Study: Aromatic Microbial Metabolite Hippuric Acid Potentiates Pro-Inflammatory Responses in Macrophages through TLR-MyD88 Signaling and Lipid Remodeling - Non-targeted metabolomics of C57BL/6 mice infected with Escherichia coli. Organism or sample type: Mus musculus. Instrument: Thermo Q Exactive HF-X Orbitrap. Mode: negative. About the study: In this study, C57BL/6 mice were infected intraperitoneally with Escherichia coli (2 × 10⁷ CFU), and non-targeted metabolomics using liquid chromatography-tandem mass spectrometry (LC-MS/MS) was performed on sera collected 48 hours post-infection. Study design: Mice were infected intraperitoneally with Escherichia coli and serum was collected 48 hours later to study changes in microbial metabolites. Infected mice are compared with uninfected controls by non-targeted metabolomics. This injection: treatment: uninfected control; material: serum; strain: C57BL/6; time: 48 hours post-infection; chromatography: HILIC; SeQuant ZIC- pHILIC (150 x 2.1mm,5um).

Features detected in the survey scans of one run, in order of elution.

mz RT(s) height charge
121.029 642 1.6e6 -
192.911 642 2.7e5 -
272.883 644 9.6e5 -
93.035 645 3.8e6 -
116.929 645 3.5e6 -
259.023 645 3.0e6 1
209.030 645 2.0e6 1
357.000 645 3.4e5 -
275.089 645 2.4e5 -
172.958 646 7.8e5 -
337.000 646 3.5e5 -
196.929 646 2.0e5 -
273.883 646 1.9e5 -
138.020 647 3.0e6 -
78.959 647 2.6e6 -
195.906 647 9.2e5 1
262.963 647 1.9e5 -
365.018 647 1.9e5 -
168.981 648 6.4e5 -
165.041 649 8.2e5 1
205.035 649 4.4e5 -
390.982 649 2.7e5 -
216.981 649 2.2e5 -
259.013 649 1.9e5 -
313.004 650 4.5e5 -
665.216 650 2.1e5 1
172.958 652 8.9e5 -
117.929 652 4.6e5 -
303.083 652 4.3e5 1
205.035 653 8.4e5 1
190.036 654 2.4e5 -
146.046 655 5.1e5 -
184.986 656 1.8e6 1
667.066 657 9.4e5 1
289.068 657 4.5e5 1
226.942 657 3.1e5 -
333.029 657 2.6e5 -
611.146 658 1.3e6 1
294.916 658 4.2e5 -
305.069 658 3.2e5 2
91.022 660 2.9e6 -
330.912 660 3.6e5 -
84.009 661 3.3e6 -
234.924 661 2.5e6 -
115.076 661 1.7e6 -
196.939 661 1.2e6 -
314.890 661 1.0e6 -
272.934 661 8.9e5 -
252.934 661 8.8e5 -
85.029 661 8.2e5 -
274.141 661 4.3e5 1
312.901 661 2.9e5 -
294.890 661 2.5e5 -
414.859 661 2.0e5 -
129.019 662 2.0e6 -
392.877 662 1.8e6 -
372.903 662 9.7e5 -
374.866 662 7.1e5 -
360.950 662 3.8e5 -
274.882 663 2.8e6 -
78.959 663 2.7e6 -
88.988 663 2.2e6 -
101.061 663 1.7e6 -
548.867 663 8.3e5 -
550.831 663 6.9e5 -
351.057 663 6.5e5 1
448.898 663 3.9e5 -
302.147 663 3.1e5 -
275.882 663 3.0e5 -
724.833 663 2.3e5 -
726.795 664 1.8e6 1
174.951 664 7.8e5 -
358.907 664 6.7e5 -
174.950 664 3.9e5 -
534.871 664 3.3e5 -
85.029 665 3.3e6 1
351.924 665 6.1e5 -
548.854 665 5.0e5 -
878.814 665 4.5e5 -
790.832 665 3.2e5 -
528.889 665 2.2e5 -
254.881 665 2.1e5 -
88.988 666 2.6e6 -
214.937 666 2.5e6 1
138.971 666 1.7e6 -
352.925 666 6.6e5 -
174.938 666 5.4e5 -
902.760 666 3.2e5 -
174.974 666 3.1e5 -
174.970 666 2.7e5 -
174.948 666 2.6e5 -
724.819 666 2.0e5 1
174.941 666 2.0e5 -
175.960 667 2.1e6 -
366.984 667 1.1e6 -
372.890 667 8.9e5 -
582.805 667 2.7e5 -
408.836 667 2.5e5 -
74.994 667 2.4e5 -
191.039 667 2.1e5 -
